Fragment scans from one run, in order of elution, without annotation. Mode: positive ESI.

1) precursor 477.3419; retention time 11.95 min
* 390.284 -> 999
* 459.410 -> 276
* 460.397 -> 168
* 102.081 -> 161
* 365.283 -> 106
* 419.423 -> 80
* 417.285 -> 63
* 468.828 -> 62
* 376.417 -> 58
* 323.347 -> 55
* 445.190 -> 55
* 439.387 -> 49
* 441.310 -> 45
* 389.332 -> 33
* 364.360 -> 32
* 403.307 -> 29
* 361.200 -> 28
* 421.351 -> 27

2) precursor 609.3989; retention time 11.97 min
* 601.003 -> 999
* 355.083 -> 475
* 592.514 -> 448
* 227.160 -> 128
* 591.251 -> 53
* 549.128 -> 46
* 577.328 -> 36
* 221.054 -> 23
* 551.491 -> 21
* 281.108 -> 20
* 548.065 -> 19
* 228.194 -> 18
* 267.013 -> 17
* 371.057 -> 16
* 602.105 -> 16
* 533.479 -> 11
* 578.941 -> 10

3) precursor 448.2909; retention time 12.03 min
* 391.244 -> 999
* 431.308 -> 505
* 376.290 -> 253
* 440.863 -> 184
* 390.287 -> 111
* 389.167 -> 110
* 393.243 -> 90
* 417.257 -> 87
* 432.241 -> 84
* 365.330 -> 67
* 433.205 -> 64
* 403.336 -> 51
* 392.123 -> 50
* 337.294 -> 42
* 413.262 -> 41
* 405.327 -> 37
* 375.203 -> 34
* 361.303 -> 33

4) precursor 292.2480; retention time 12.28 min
* 131.021 -> 999
* 113.024 -> 580
* 274.233 -> 476
* 170.172 -> 353
* 169.071 -> 309
* 275.201 -> 205
* 85.099 -> 147
* 83.043 -> 96
* 191.118 -> 93
* 111.146 -> 67
* 97.108 -> 56
* 151.155 -> 52
* 236.139 -> 49
* 233.173 -> 38
* 221.144 -> 37
* 209.198 -> 35
* 135.145 -> 34
* 264.203 -> 34

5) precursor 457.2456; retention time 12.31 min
* 411.286 -> 999
* 149.059 -> 500
* 102.091 -> 409
* 440.310 -> 399
* 267.192 -> 399
* 325.161 -> 398
* 123.117 -> 345
* 317.103 -> 340
* 195.098 -> 276
* 123.080 -> 274
* 197.114 -> 227
* 325.238 -> 225
* 372.157 -> 199
* 255.124 -> 194
* 236.939 -> 194
* 351.202 -> 191
* 428.873 -> 188
* 267.154 -> 186

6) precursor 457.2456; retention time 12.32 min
* 439.344 -> 999
* 440.362 -> 376
* 425.302 -> 276
* 399.338 -> 197
* 421.353 -> 182
* 438.349 -> 162
* 397.270 -> 155
* 411.314 -> 139
* 325.223 -> 132
* 422.347 -> 126
* 381.337 -> 123
* 373.247 -> 116
* 383.341 -> 98
* 401.100 -> 97
* 295.192 -> 89
* 356.122 -> 83
* 410.265 -> 82
* 279.248 -> 82

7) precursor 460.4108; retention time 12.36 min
* 460.411 -> 999
* 140.143 -> 133
* 348.286 -> 105
* 321.275 -> 59
* 347.291 -> 24

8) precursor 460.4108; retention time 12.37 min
* 348.286 -> 999
* 321.278 -> 310
* 140.073 -> 98
* 347.310 -> 73
* 349.210 -> 29
* 442.180 -> 23
* 443.242 -> 23
* 209.147 -> 14
* 360.104 -> 12
* 404.297 -> 11
* 235.161 -> 10

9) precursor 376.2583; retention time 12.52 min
* 376.260 -> 999
* 358.249 -> 190
* 293.175 -> 139
* 359.182 -> 66
* 292.144 -> 65
* 302.149 -> 57
* 306.155 -> 26
* 222.219 -> 24
* 341.230 -> 20
* 357.434 -> 19
* 332.301 -> 17
* 209.131 -> 16
* 316.267 -> 12
* 320.304 -> 11
* 331.233 -> 10
* 334.272 -> 10
* 317.369 -> 10
* 348.314 -> 9

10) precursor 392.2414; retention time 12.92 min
* 392.244 -> 999
* 308.186 -> 551
* 307.184 -> 453
* 306.180 -> 147
* 364.249 -> 24
* 309.170 -> 22
* 374.243 -> 17
* 308.151 -> 9
* 224.112 -> 7
* 222.125 -> 6

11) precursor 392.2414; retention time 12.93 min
* 307.193 -> 999
* 308.180 -> 452
* 306.213 -> 303
* 374.280 -> 95
* 363.281 -> 59
* 309.141 -> 58
* 224.201 -> 32
* 223.187 -> 25
* 373.310 -> 23
* 364.278 -> 22
* 289.214 -> 20
* 290.187 -> 12
* 225.226 -> 11

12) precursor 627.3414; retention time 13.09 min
* 489.419 -> 999
* 627.340 -> 737
* 341.339 -> 569
* 609.478 -> 554
* 527.434 -> 234
* 326.280 -> 203
* 595.399 -> 200
* 567.529 -> 177
* 526.629 -> 177
* 610.403 -> 173
* 385.376 -> 163
* 244.199 -> 151
* 569.219 -> 144
* 459.210 -> 140
* 515.478 -> 132
* 539.491 -> 131
* 551.558 -> 126
* 591.642 -> 120

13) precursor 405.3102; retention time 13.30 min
* 170.106 -> 999
* 169.124 -> 399
* 387.285 -> 165
* 292.154 -> 120
* 187.145 -> 83
* 155.072 -> 57
* 219.194 -> 31
* 388.236 -> 30
* 279.148 -> 25
* 347.311 -> 23
* 348.304 -> 20
* 330.351 -> 18
* 373.319 -> 17
* 153.140 -> 17
* 171.128 -> 16
* 306.290 -> 16
* 369.291 -> 16
* 138.103 -> 15

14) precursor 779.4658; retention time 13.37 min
* 761.518 -> 999
* 762.538 -> 833
* 719.431 -> 618
* 747.395 -> 371
* 735.284 -> 368
* 594.695 -> 346
* 721.610 -> 320
* 771.129 -> 282
* 705.515 -> 278
* 629.507 -> 194
* 757.639 -> 185
* 649.476 -> 183
* 605.579 -> 180
* 744.642 -> 165
* 419.282 -> 164
* 439.464 -> 157
* 691.583 -> 154
* 463.565 -> 154

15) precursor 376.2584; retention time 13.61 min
* 358.286 -> 999
* 293.234 -> 469
* 359.304 -> 428
* 302.237 -> 299
* 341.318 -> 189
* 292.229 -> 113
* 334.397 -> 79
* 330.332 -> 79
* 348.379 -> 76
* 316.195 -> 67
* 318.300 -> 62
* 209.216 -> 56
* 264.310 -> 54
* 320.311 -> 49
* 109.056 -> 42
* 250.256 -> 40
* 340.291 -> 39
* 331.329 -> 35

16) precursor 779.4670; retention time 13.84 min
* 763.524 -> 999
* 764.561 -> 577
* 694.553 -> 273
* 749.436 -> 256
* 745.599 -> 207
* 723.183 -> 159
* 721.537 -> 156
* 385.307 -> 156
* 736.685 -> 149
* 665.435 -> 148
* 737.780 -> 139
* 581.540 -> 133
* 707.397 -> 127
* 746.470 -> 124
* 771.958 -> 119
* 277.201 -> 110
* 549.327 -> 105
* 747.590 -> 102

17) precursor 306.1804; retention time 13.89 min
* 223.087 -> 999
* 222.157 -> 479
* 288.292 -> 251
* 183.118 -> 235
* 184.137 -> 190
* 289.084 -> 136
* 287.355 -> 82
* 213.252 -> 81
* 278.291 -> 60
* 270.310 -> 41
* 243.283 -> 41
* 214.215 -> 33
* 250.229 -> 32
* 123.073 -> 31
* 165.214 -> 28
* 271.295 -> 26
* 223.912 -> 23
* 185.191 -> 21

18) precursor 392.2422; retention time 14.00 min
* 392.244 -> 999
* 308.186 -> 917
* 307.184 -> 720
* 306.181 -> 235
* 374.243 -> 36
* 309.169 -> 31
* 364.250 -> 27
* 224.111 -> 13
* 222.122 -> 11
* 207.113 -> 9

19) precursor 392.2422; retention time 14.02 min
* 307.188 -> 999
* 308.171 -> 577
* 306.188 -> 279
* 374.262 -> 130
* 309.177 -> 82
* 363.247 -> 51
* 224.107 -> 35
* 364.358 -> 28
* 223.067 -> 23
* 290.173 -> 21
* 373.274 -> 20
* 289.206 -> 19
* 335.234 -> 11
* 225.096 -> 10

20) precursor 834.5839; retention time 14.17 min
* 817.672 -> 999
* 227.193 -> 402
* 817.015 -> 102
* 747.593 -> 79
* 359.274 -> 52
* 773.654 -> 27
* 591.434 -> 25
* 729.596 -> 25
* 271.194 -> 22
* 649.595 -> 21
* 403.250 -> 17
* 818.665 -> 12
* 353.222 -> 11
* 355.163 -> 11
* 397.281 -> 10
* 491.387 -> 10
* 309.258 -> 10
* 441.380 -> 10

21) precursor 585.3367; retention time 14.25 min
* 371.218 -> 999
* 216.109 -> 618
* 538.378 -> 103
* 298.168 -> 80
* 371.904 -> 59
* 453.356 -> 51
* 227.201 -> 48
* 331.212 -> 43
* 567.410 -> 41
* 416.330 -> 34
* 397.286 -> 29
* 324.241 -> 27
* 568.409 -> 27
* 159.044 -> 26
* 242.138 -> 20
* 255.167 -> 18
* 202.118 -> 18
* 123.092 -> 12

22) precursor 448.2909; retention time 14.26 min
* 390.243 -> 999
* 439.791 -> 265
* 431.306 -> 144
* 430.353 -> 81
* 432.126 -> 27
* 440.478 -> 20
* 227.186 -> 19
* 429.420 -> 19
* 279.245 -> 17
* 413.291 -> 16
* 336.279 -> 13
* 391.166 -> 13
* 393.174 -> 10

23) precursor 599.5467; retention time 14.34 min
* 487.504 -> 999
* 460.473 -> 608
* 486.534 -> 113
* 348.294 -> 64
* 140.122 -> 50
* 461.207 -> 30
* 488.537 -> 22
* 374.383 -> 19
* 582.407 -> 12
* 543.235 -> 10

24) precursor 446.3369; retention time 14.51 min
* 317.185 -> 999
* 316.183 -> 650
* 133.085 -> 383
* 429.310 -> 290
* 165.090 -> 250
* 166.094 -> 220
* 134.089 -> 206
* 121.064 -> 181
* 315.179 -> 133
* 279.222 -> 113
* 122.068 -> 110
* 167.097 -> 108
* 135.090 -> 106
* 211.121 -> 102
* 209.117 -> 96
* 210.120 -> 91
* 278.219 -> 74
* 227.199 -> 72

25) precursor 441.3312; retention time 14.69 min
* 423.310 -> 999
* 424.353 -> 798
* 392.051 -> 562
* 381.326 -> 364
* 400.017 -> 260
* 383.282 -> 240
* 385.245 -> 180
* 422.466 -> 166
* 319.258 -> 162
* 309.251 -> 155
* 409.240 -> 147
* 283.190 -> 144
* 395.336 -> 131
* 406.434 -> 119
* 432.952 -> 118
* 339.323 -> 118
* 365.271 -> 114
* 269.291 -> 98

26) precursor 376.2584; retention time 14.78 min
* 358.299 -> 999
* 359.191 -> 201
* 293.322 -> 170
* 98.108 -> 80
* 302.306 -> 66
* 341.312 -> 46
* 320.287 -> 31
* 209.238 -> 29
* 157.161 -> 28
* 318.291 -> 21
* 330.259 -> 20
* 316.298 -> 20
* 344.300 -> 19
* 275.187 -> 19
* 264.193 -> 18
* 357.266 -> 18
* 292.337 -> 17
* 304.322 -> 16

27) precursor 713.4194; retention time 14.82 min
* 499.339 -> 999
* 216.071 -> 763
* 298.160 -> 614
* 581.421 -> 451
* 416.234 -> 129
* 538.376 -> 79
* 159.043 -> 47
* 695.585 -> 36
* 242.106 -> 33
* 459.295 -> 25
* 525.444 -> 24
* 696.455 -> 24
* 367.251 -> 21
* 704.299 -> 19
* 500.388 -> 18
* 166.199 -> 17
* 677.629 -> 17
* 678.545 -> 16

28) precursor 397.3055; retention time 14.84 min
* 379.300 -> 999
* 163.106 -> 420
* 337.239 -> 256
* 380.340 -> 134
* 361.311 -> 91
* 365.271 -> 81
* 351.346 -> 80
* 341.309 -> 79
* 378.436 -> 74
* 257.208 -> 63
* 309.338 -> 61
* 299.346 -> 49
* 275.173 -> 48
* 149.178 -> 47
* 323.217 -> 46
* 267.276 -> 44
* 279.217 -> 43
* 207.155 -> 42

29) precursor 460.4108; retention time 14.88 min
* 460.411 -> 999
* 140.143 -> 390
* 348.286 -> 231
* 321.275 -> 170
* 347.290 -> 85
* 209.150 -> 24
* 235.166 -> 13
* 404.206 -> 7
* 135.080 -> 5
* 348.150 -> 5

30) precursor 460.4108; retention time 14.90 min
* 348.322 -> 999
* 321.307 -> 309
* 443.324 -> 261
* 442.454 -> 138
* 404.315 -> 109
* 347.306 -> 84
* 140.152 -> 69
* 451.334 -> 69
* 349.346 -> 47
* 415.326 -> 41
* 425.338 -> 39
* 300.839 -> 36
* 451.987 -> 33
* 403.219 -> 22
* 424.375 -> 22
* 383.321 -> 20
* 322.156 -> 17
* 235.139 -> 16

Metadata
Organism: Homo sapiens
Mass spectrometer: LTQ Orbitrap Velos
Material: primary lung fibroblasts
Method: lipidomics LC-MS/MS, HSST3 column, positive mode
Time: 24 h
Treatment: mock infection (control)
Study: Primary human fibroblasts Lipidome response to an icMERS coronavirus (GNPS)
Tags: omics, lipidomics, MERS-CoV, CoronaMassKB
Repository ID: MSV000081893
